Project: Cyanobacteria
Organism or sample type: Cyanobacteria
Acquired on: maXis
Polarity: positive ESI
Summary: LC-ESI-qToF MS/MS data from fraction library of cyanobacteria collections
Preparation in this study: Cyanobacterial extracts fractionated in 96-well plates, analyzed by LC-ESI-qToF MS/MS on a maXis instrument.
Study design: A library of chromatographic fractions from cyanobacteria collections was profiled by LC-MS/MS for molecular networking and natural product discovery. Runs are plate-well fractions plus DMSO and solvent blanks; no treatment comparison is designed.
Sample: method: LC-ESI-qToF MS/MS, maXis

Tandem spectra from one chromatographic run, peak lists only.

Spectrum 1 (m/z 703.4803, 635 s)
mz	intensity
158.971	9
191.068	12
390.158	8
394.267	9
405.240	15
430.910	16
463.304	9
498.887	8
503.334	45
504.335	12
505.332	13
506.384	10
529.415	10
547.393	18
601.408	11
615.373	14
686.452	11
687.480	11
699.487	9
700.472	18
701.458	16
703.474	100

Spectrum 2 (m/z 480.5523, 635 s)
mz	intensity
135.048	4
145.109	4
170.012	3
181.084	3
214.967	3
242.283	3
254.277	4
256.302	6
270.315	3
282.308	3
365.232	3
389.254	3
391.324	3
419.319	3
437.347	3
440.270	3
441.338	3
463.448	3
478.283	3
478.402	3
478.849	3
480.549	100

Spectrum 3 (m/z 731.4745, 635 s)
mz	intensity
193.043	3
195.062	2
226.957	3
235.167	2
320.197	3
331.225	4
349.197	4
361.199	6
362.199	6
417.260	52
418.265	21
419.264	3
430.908	4
463.311	4
521.381	2
592.824	3
627.419	2
628.427	3
713.451	5
728.511	2
729.492	3
731.469	100

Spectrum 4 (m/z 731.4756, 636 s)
mz	intensity
135.042	1
195.066	1
226.952	1
249.114	1
277.141	1
291.156	1
331.224	2
349.199	1
361.199	17
362.200	4
405.260	1
417.261	17
418.265	6
419.265	2
541.387	1
627.421	1
628.426	1
645.433	1
713.464	2
728.489	1
729.486	2
731.472	100

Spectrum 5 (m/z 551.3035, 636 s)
mz	intensity
162.918	5
187.147	5
267.096	5
393.203	6
421.202	8
435.214	8
435.260	5
449.234	11
450.240	12
451.248	8
477.262	6
493.263	6
494.260	11
495.274	9
496.291	6
509.311	27
510.318	9
522.301	8
523.304	22
524.304	16
525.306	6
551.301	100

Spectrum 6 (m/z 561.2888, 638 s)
mz	intensity
433.205	31
434.239	23
435.254	51
436.257	44
447.218	33
448.217	36
448.262	21
461.232	24
462.233	30
489.280	24
493.316	22
505.254	45
517.263	38
532.246	25
533.243	21
534.257	36
535.269	100
535.296	88
536.274	45
536.300	33
559.385	68
561.288	95

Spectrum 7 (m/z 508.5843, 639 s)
mz	intensity
130.153	2
174.027	3
177.115	3
211.115	3
238.918	3
256.269	3
256.313	4
257.302	3
270.316	3
271.321	2
285.302	3
327.199	2
366.260	3
413.948	3
439.143	3
468.365	4
471.342	5
484.795	3
489.350	3
506.358	2
506.395	3
508.580	100

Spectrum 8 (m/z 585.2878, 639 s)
mz	intensity
161.016	6
216.924	5
233.124	6
243.136	6
245.156	5
251.180	7
256.135	5
276.188	6
300.169	6
323.097	6
350.806	5
362.290	5
435.414	5
469.371	9
506.958	6
529.415	5
538.242	7
539.241	6
569.426	5
583.277	6
583.397	8
585.284	100

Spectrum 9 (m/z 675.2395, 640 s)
mz	intensity
263.165	13
420.225	15
493.260	37
494.263	24
495.276	12
535.300	31
537.218	11
547.405	12
583.279	14
593.311	19
594.317	42
595.321	21
600.205	12
601.216	12
602.204	30
605.304	12
627.271	12
655.294	16
673.241	66
673.295	62
673.479	12
675.237	100

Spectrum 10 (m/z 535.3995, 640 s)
mz	intensity
146.964	7
162.938	8
173.017	16
185.097	7
284.335	7
314.271	9
318.800	8
403.267	12
451.351	7
467.314	10
469.326	15
471.801	9
488.571	8
492.319	9
493.323	13
494.344	8
495.297	8
532.437	8
532.854	16
533.368	8
533.416	12
535.397	100

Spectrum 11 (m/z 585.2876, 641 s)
mz	intensity
137.135	4
182.079	4
193.092	5
226.957	7
243.950	4
263.106	4
266.900	4
270.217	4
299.313	5
315.196	4
347.280	4
348.275	4
414.163	5
467.200	5
486.334	4
499.377	4
513.282	5
520.427	4
538.238	7
557.280	5
583.367	5
585.281	100

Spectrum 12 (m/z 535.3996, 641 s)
mz	intensity
122.056	3
171.010	4
171.044	3
197.079	3
215.070	4
226.951	3
271.206	3
391.354	4
403.410	4
409.260	3
453.794	5
454.782	3
469.326	9
469.389	3
472.788	3
491.305	7
495.319	3
519.406	3
532.005	4
533.358	5
533.526	4
535.395	100
